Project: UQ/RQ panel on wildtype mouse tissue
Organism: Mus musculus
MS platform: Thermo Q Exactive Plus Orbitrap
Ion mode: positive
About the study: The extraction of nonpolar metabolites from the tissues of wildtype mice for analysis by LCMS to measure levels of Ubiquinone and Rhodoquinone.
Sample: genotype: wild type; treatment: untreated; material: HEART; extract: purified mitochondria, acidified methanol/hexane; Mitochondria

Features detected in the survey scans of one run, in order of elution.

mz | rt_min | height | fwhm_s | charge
992.743 | 7.48 | 2.1e4 | 10 | 1
819.598 | 7.48 | 1.9e4 | 28 | -
614.489 | 7.50 | 2.6e4 | 4 | -
880.612 | 7.51 | 1.8e4 | 18 | -
705.512 | 7.51 | 1.7e4 | 30 | -
905.844 | 7.52 | 4.1e4 | 13 | -
730.553 | 7.53 | 2.5e4 | 5 | -
777.583 | 7.53 | 1.7e4 | 26 | -
751.530 | 7.54 | 1.7e4 | 15 | -
939.712 | 7.55 | 4.8e4 | 14 | -
879.625 | 7.56 | 2.3e4 | 16 | -
611.606 | 7.56 | 2.0e4 | 8 | -
767.532 | 7.56 | 2.0e4 | 59 | -
687.398 | 7.56 | 1.9e4 | 9 | -
790.588 | 7.56 | 1.9e4 | 41 | -
626.669 | 7.57 | 3.1e4 | 28 | -
645.503 | 7.58 | 2.1e4 | 48 | -
673.535 | 7.58 | 2.1e4 | 11 | -
832.641 | 7.58 | 1.8e4 | 9 | -
879.814 | 7.59 | 3.2e4 | 6 | -
940.715 | 7.60 | 3.3e4 | 20 | 1
601.464 | 7.60 | 2.2e4 | 10 | -
854.581 | 7.60 | 2.0e4 | 50 | -
666.465 | 7.60 | 1.9e4 | 54 | -
605.416 | 7.63 | 2.0e4 | 74 | -
627.668 | 7.63 | 2.0e4 | 13 | -
730.562 | 7.64 | 2.4e4 | 19 | -
804.606 | 7.64 | 2.0e4 | 41 | -
811.567 | 7.65 | 1.7e4 | 11 | -
915.691 | 7.66 | 2.1e4 | 9 | -
710.511 | 7.66 | 2.1e4 | 21 | -
690.532 | 7.66 | 1.7e4 | 5 | -
629.503 | 7.67 | 1.9e4 | 110 | -
932.877 | 7.67 | 1.7e4 | 22 | -
614.490 | 7.68 | 2.4e4 | 7 | -
913.702 | 7.70 | 4.1e4 | 13 | 1
921.712 | 7.71 | 1.7e4 | 5 | -
682.491 | 7.74 | 1.9e4 | 4 | -
762.561 | 7.74 | 1.7e4 | 20 | -
908.795 | 7.77 | 2.1e4 | 7 | -
